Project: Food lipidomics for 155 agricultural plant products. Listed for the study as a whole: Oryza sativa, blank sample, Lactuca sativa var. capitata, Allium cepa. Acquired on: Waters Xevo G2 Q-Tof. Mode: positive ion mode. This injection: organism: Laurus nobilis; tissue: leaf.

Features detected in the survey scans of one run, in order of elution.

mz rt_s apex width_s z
1088.8720 574 3.9e2 2 -
475.4270 574 3.8e2 6 -
1107.0043 574 2.1e3 15 -
1051.9175 574 1.3e3 2 -
1109.0326 574 1.0e3 2 -
1082.9666 574 8.8e2 4 -
1092.9798 574 8.1e2 3 -
1122.0212 574 7.3e2 4 -
1070.9254 574 7.1e2 11 -
536.4328 574 5.1e2 6 -
1024.9136 574 3.9e2 2 -
429.3681 574 3.8e2 4 -
1007.8933 574 1.6e3 2 -
1042.9694 574 1.5e3 6 -
170.1306 574 9.1e2 3 -
1008.8807 574 6.2e2 2 -
1047.9013 574 5.4e2 1 -
1006.9333 574 1.8e3 2 -
1010.8973 574 1.0e3 4 1
992.8301 574 7.0e2 1 -
1095.0036 574 6.1e2 1 -
1154.8465 574 5.3e2 2 -
427.3846 574 3.8e2 2 -
932.8461 575 8.4e2 7 -
1153.8436 575 4.3e2 4 -
597.5377 575 4.0e2 3 -
1078.9743 575 2.1e3 14 -
1093.9844 575 5.9e2 4 -
871.5593 575 6.6e2 7 -
1183.0658 575 5.7e2 2 -
1108.0016 575 1.9e3 4 -
1083.0017 575 1.5e3 2 -
1134.9625 575 7.8e2 2 -
694.6525 575 7.5e2 2 -
427.3678 575 4.4e2 3 -
147.9313 576 1.0e3 51 -
815.7427 576 9.8e2 5 -
1110.0230 576 5.8e2 3 -
1155.8235 576 5.4e2 2 -
932.8258 576 7.3e2 2 -
998.8872 576 6.0e2 4 -
1129.8125 576 7.1e2 4 -
688.4815 576 4.9e2 6 -
1094.9855 576 4.5e2 2 -
1083.0323 576 4.3e2 3 1
1053.9837 576 4.2e2 2 -
1009.9166 576 4.0e2 6 -
1031.9505 577 9.7e2 4 -
971.8802 577 7.0e2 2 -
409.3698 577 6.7e2 3 -
149.0257 577 8.7e2 4 -
1291.0949 577 7.8e2 5 -
188.9576 577 7.7e2 18 -
183.1470 577 6.6e2 6 -
1023.9355 577 4.4e2 4 -
1078.9883 577 2.2e3 5 -
170.1283 577 1.3e3 19 -
696.6599 577 1.2e3 3 -
1109.0119 577 1.1e3 8 -
1121.0129 577 7.4e2 5 -
1123.0471 577 4.1e2 1 -
1003.8809 577 4.0e2 2 1
543.4853 577 7.0e2 4 -
1074.9298 577 5.8e2 3 -
883.8310 577 4.9e2 1 -
1045.9152 577 4.7e2 4 -
1122.9881 577 4.7e2 2 -
1036.8786 577 4.6e2 3 -
745.6536 577 4.1e2 3 -
1008.8707 578 1.9e3 2 1
1083.9952 578 8.1e2 10 -
818.7422 578 6.5e2 2 -
872.8177 578 5.4e2 3 -
427.3766 578 5.4e2 3 -
169.1267 578 5.3e2 4 -
1076.9620 578 5.1e2 3 -
959.8769 578 4.0e2 8 -
1080.9724 578 1.7e3 4 -
1049.9281 578 1.4e3 3 -
1222.0775 578 7.4e2 4 -
1235.0388 578 7.0e2 3 -
1129.8261 578 4.8e2 6 -
1236.0158 578 3.7e2 3 -
1169.0595 578 6.5e2 4 -
1000.9071 578 5.3e2 4 -
1010.9096 578 4.0e2 5 -
1054.9797 578 3.9e2 4 -
1082.9944 579 1.2e3 7 -
690.5108 579 7.4e2 5 -
1095.7632 579 7.3e2 2 1
536.4392 579 7.0e2 7 -
1129.0215 579 5.1e2 3 -
894.5330 579 4.3e2 3 -
1042.9732 580 1.0e3 9 1
919.8476 580 7.3e2 10 -
171.1480 580 6.7e2 5 -
1106.0044 580 6.6e2 4 -
1052.9644 580 6.1e2 3 -
1291.0682 580 4.8e2 6 -
1065.9803 580 1.1e3 9 -
832.7836 580 1.1e3 4 -
818.7795 580 6.6e2 10 -
1045.9594 580 6.2e2 11 -
923.8573 580 5.5e2 3 -
898.8474 580 5.4e2 5 1
691.5042 580 3.9e2 11 -
910.8191 581 2.1e3 5 -
911.8355 581 1.0e3 8 -
183.1510 581 6.1e2 7 -
1073.9283 581 5.8e2 4 -
1135.9697 581 5.4e2 5 -
766.6548 581 4.3e2 4 -
910.8340 581 2.4e3 4 1
1035.8910 581 1.5e3 9 -
816.7392 581 7.0e2 17 -
925.8589 581 5.6e2 6 -
1021.0126 581 4.9e2 3 -
1090.9135 582 1.6e3 11 -
1003.8462 582 1.1e3 10 -
1100.9170 582 5.8e2 9 -
1121.0279 582 5.6e2 10 -
1114.9313 582 4.6e2 10 -
994.8748 583 9.5e2 10 -
1041.8016 583 8.6e2 8 -
1074.9100 583 8.4e2 9 1
1237.0155 583 6.1e2 11 -
1136.9589 585 2.2e3 9 1
1091.9122 585 1.8e3 9 1
1109.7211 585 1.7e3 8 -
1111.7763 585 1.4e3 8 -
1150.9660 585 9.8e2 10 -
1076.9239 585 9.6e2 10 -
1235.9901 585 8.6e2 14 -
909.8398 585 6.1e2 11 -
1137.7711 585 5.9e2 5 1
908.8202 587 1.7e3 8 -
1163.9741 587 7.3e2 8 -
1004.8674 587 6.6e2 9 -
1004.8272 587 5.9e2 13 -
1235.0030 588 1.6e3 10 1
948.9141 588 1.0e3 8 1
1052.8486 588 8.8e2 9 -
907.8540 588 3.8e2 6 -
815.7511 589 9.6e2 10 -
128.1094 589 4.5e2 8 -
1108.0130 590 1.2e3 7 -
1075.9039 590 1.0e3 5 -
149.0253 590 8.3e2 9 -
1137.7453 590 4.6e2 10 1
1375.2798 591 1.6e3 4 1
1109.0487 591 7.8e2 8 -
912.8249 591 6.9e2 7 -
170.1313 592 1.1e3 13 -
279.1607 592 7.0e2 4 -
737.6949 592 6.3e2 5 -
1349.2778 592 5.7e2 5 -
301.2144 592 5.4e2 26 -
983.8696 592 5.9e2 3 -
947.8767 592 5.4e2 4 -
907.8409 592 4.4e2 4 -
399.3979 592 4.3e2 6 -
1068.9966 593 1.2e3 12 -
1377.3014 593 7.4e2 5 -
1075.9652 593 4.9e2 4 -
1092.9905 593 3.8e2 3 -
149.9324 594 1.0e3 14 -
1222.0320 594 4.9e2 7 -
129.1053 594 4.6e2 5 -
536.4339 594 4.5e2 10 -
1350.2480 594 4.4e2 5 -
1040.9604 594 1.6e3 6 -
1109.0148 594 1.2e3 12 -
1081.9759 594 9.7e2 3 -
427.3778 594 5.7e2 8 -
913.8513 594 5.1e2 8 -
1011.8998 594 5.1e2 6 -
1222.0749 594 4.4e2 6 -
749.6785 594 4.4e2 4 -
934.8711 594 9.3e2 4 1
545.5024 594 7.0e2 6 -
690.4986 594 5.6e2 17 -
888.8434 594 4.6e2 7 -
167.0365 594 4.4e2 16 -
846.7940 595 2.5e3 5 1
1068.9850 595 1.2e3 8 1
912.8611 595 5.7e2 7 -
974.8931 595 5.0e2 9 -
939.8619 596 2.1e3 7 -
932.8567 596 1.9e3 7 -
870.8188 596 1.3e3 8 1
170.1283 596 1.1e3 10 -
989.7053 596 1.0e3 7 -
926.8625 596 7.3e2 8 1
933.8824 596 6.7e2 6 -
987.7215 596 4.5e2 7 -
1221.0344 596 4.4e2 11 -
947.6716 597 2.1e3 7 -
391.2764 597 1.6e3 5 -
987.6960 597 9.5e2 7 1
958.8833 597 8.3e2 3 -
630.5916 597 8.1e2 5 -
950.6656 597 7.3e2 6 -
949.6706 598 2.1e3 7 1
1036.8915 598 8.2e2 5 -
613.5662 598 7.9e2 7 -
886.8336 598 7.8e2 9 1
959.8639 598 7.7e2 5 -
1061.8955 598 7.3e2 7 -
1108.9832 598 6.7e2 4 -
1089.8755 598 5.7e2 6 -
1222.0597 598 4.6e2 7 -
894.8447 598 4.3e2 9 -
1034.8857 599 2.2e3 10 -
863.7451 599 7.7e2 8 -
915.8355 599 5.8e2 3 -
990.7295 599 5.1e2 3 -
688.4904 599 5.0e2 9 -
171.1469 599 4.6e2 9 -
968.8681 599 3.9e2 6 -
1089.9004 599 3.7e2 5 -
1236.9944 600 4.8e2 4 -
1234.9942 600 1.9e3 4 -
149.0270 600 8.0e2 4 -
1134.0518 600 5.3e2 4 -
884.8237 601 1.1e3 5 -
190.9572 601 8.7e2 5 -
429.3734 601 5.7e2 2 -
1237.0174 601 4.7e2 3 -
816.7558 601 1.1e3 3 -
871.5634 601 8.5e2 17 -
1135.0555 601 7.5e2 3 -
190.9630 601 7.3e2 2 -
714.4997 601 3.8e2 6 -
188.9591 602 9.4e2 10 -
846.8069 602 5.0e2 6 -
840.7761 602 4.6e2 2 -
1038.9076 602 4.0e2 4 -
996.8938 602 1.5e3 5 -
1236.0093 602 1.5e3 3 -
391.2824 602 1.5e3 4 1
301.2175 602 4.5e2 3 -
207.1553 602 4.4e2 5 -
894.5474 602 4.1e2 4 -
997.8945 602 1.8e3 4 1
1109.0357 602 1.3e3 5 -
147.9331 602 1.1e3 15 -
1149.0384 602 9.8e2 3 -
816.7425 602 1.1e3 3 1
111.0914 602 1.0e3 4 -
1249.0741 602 7.0e2 5 -
920.8557 602 6.8e2 5 -
921.8567 602 6.6e2 4 -
1136.0423 602 4.4e2 2 -
545.4911 603 5.1e2 2 -
1222.0480 603 4.3e2 2 -
151.1240 603 3.9e2 5 -
1251.0924 603 3.8e2 5 -
900.8510 603 9.8e2 2 -
171.1493 603 6.5e2 3 -
429.3754 603 4.8e2 4 -
1150.0595 603 8.4e2 2 1
885.8189 603 6.9e2 2 -
392.2846 603 6.2e2 4 -
941.8700 603 5.2e2 3 -
893.5508 603 4.8e2 3 -
1148.0271 603 8.5e2 3 -
1175.0563 603 6.6e2 3 -
167.0323 603 5.6e2 2 -
960.8780 603 5.1e2 2 -
689.4922 603 3.9e2 2 -
1022.8776 603 3.8e2 2 -
1075.9527 604 7.9e2 2 -
545.5036 604 6.9e2 3 -
1150.0343 604 6.8e2 3 -
1058.9799 604 4.7e2 4 -
1107.0166 604 2.6e3 8 -
1135.0414 604 5.3e2 10 -
910.8590 604 4.0e2 1 -
1069.0013 605 7.8e2 6 -
1059.0282 605 4.5e2 4 -
1250.0978 605 7.3e2 3 -
1066.9827 605 5.8e2 4 -
129.1074 605 4.4e2 3 -
1000.9302 605 3.9e2 2 -
170.1296 605 1.1e3 3 -
1076.9563 605 4.7e2 3 -
155.1191 605 3.8e2 3 -
1034.9071 606 2.2e3 3 1
958.8731 606 2.2e3 5 -
963.8311 606 7.9e2 2 1
766.6493 606 6.9e2 2 -
690.5037 606 6.3e2 7 -
1133.0297 606 1.5e3 9 -
1134.0520 606 9.8e2 3 -
872.5632 606 6.7e2 6 -
171.1453 606 4.6e2 2 -
1150.0534 606 4.4e2 3 -
893.5234 606 3.9e2 4 -
1174.0774 606 3.8e2 4 -
391.2805 606 1.5e3 7 -
1059.9970 606 8.8e2 8 -
169.1330 606 1.0e3 10 -
190.9582 606 9.6e2 14 -
943.8653 607 7.0e2 1 -
871.5796 607 6.2e2 8 -
942.8769 607 5.5e2 2 -
1075.9799 607 4.5e2 1 -
999.9036 607 4.4e2 2 -
199.1682 607 4.2e2 5 -
1090.9334 607 3.8e2 2 -
815.7373 607 2.1e3 11 -
149.0233 607 1.2e3 9 -
1148.0489 607 7.6e2 4 -
1000.9012 607 7.3e2 2 -
991.7160 607 4.0e2 3 -
928.8849 607 3.9e2 2 -
984.8935 607 2.4e3 6 1
959.8831 607 1.5e3 2 1
1192.0107 607 1.0e3 7 -
714.4852 607 7.6e2 3 -
1174.0496 607 5.4e2 5 -
1135.0565 607 9.5e2 6 -
427.3737 607 8.7e2 2 -
946.8833 607 6.7e2 2 -
1110.0183 607 5.8e2 3 -
691.4903 608 4.5e2 3 -
1076.9848 608 4.4e2 3 -
1061.0079 608 4.2e2 3 -
147.9306 608 1.4e3 5 -
1190.9985 608 9.6e2 7 -
1026.9438 608 3.9e2 7 -
940.8596 609 1.3e3 9 -
1134.0357 609 1.2e3 3 -
1193.0058 609 1.0e3 4 -
941.8992 609 4.8e2 3 -
301.2184 609 3.9e2 13 -
987.9033 609 3.8e2 7 -
910.8432 609 1.4e3 7 1
1191.0156 609 1.2e3 5 -
860.7877 609 7.5e2 6 -
952.9012 609 5.5e2 5 -
1075.9524 609 4.9e2 6 -
946.8735 610 1.5e3 7 1
947.8717 610 1.3e3 5 -
860.8173 610 1.1e3 6 1
1000.9188 610 5.7e2 3 -
894.5460 610 4.2e2 4 -
889.7961 611 1.7e3 6 1
980.8920 611 8.1e2 5 -
1076.9210 611 7.7e2 9 -
954.8921 611 7.0e2 10 1
906.7806 611 4.1e2 4 -
170.1313 612 1.1e3 9 -
979.8790 612 6.6e2 5 -
905.7672 612 4.2e2 7 -
747.6083 613 1.9e3 6 -
972.8891 613 8.1e2 5 -
748.6012 613 6.6e2 7 -
688.4830 613 5.1e2 11 -
929.8698 613 5.1e2 5 -
129.1025 613 4.4e2 13 -
1001.9110 613 4.2e2 9 -
1065.7505 614 8.6e2 7 -
125.1057 614 8.2e2 7 -
1092.9626 614 6.1e2 6 -
1016.9219 614 5.8e2 6 -
1062.9387 614 5.1e2 7 -
1005.9273 614 4.4e2 4 -
977.7508 614 3.9e2 5 -
975.7026 614 3.9e2 4 -
1017.9103 615 2.2e3 5 -
899.8631 615 8.9e2 6 -
1118.9426 615 8.6e2 5 -
1011.9194 615 5.9e2 9 -
1053.8623 615 5.6e2 7 -
169.1392 615 5.2e2 11 -
1137.7757 615 4.7e2 9 -
837.8129 615 3.9e2 5 -
1067.7515 616 1.1e3 5 1
898.8485 616 9.2e2 9 -
1074.9397 616 6.8e2 6 -
1109.0131 616 5.3e2 7 -
427.3772 616 5.3e2 7 -
976.7159 616 5.2e2 8 1
872.5810 616 4.2e2 10 -
982.8495 617 5.2e2 6 -
1010.8847 617 4.2e2 4 -
1054.8428 617 3.8e2 4 -
183.1496 617 5.6e2 6 -
1010.9206 617 4.0e2 9 -
748.6108 617 8.7e2 3 -
934.8794 617 7.2e2 6 -
935.8858 617 7.1e2 6 -
1066.7539 617 5.8e2 8 -
953.8811 617 5.7e2 4 -
951.8451 617 5.0e2 1 -
908.8417 617 4.2e2 9 -
155.1191 617 3.9e2 7 -
169.1309 618 9.1e2 2 -
884.8080 618 5.6e2 3 -
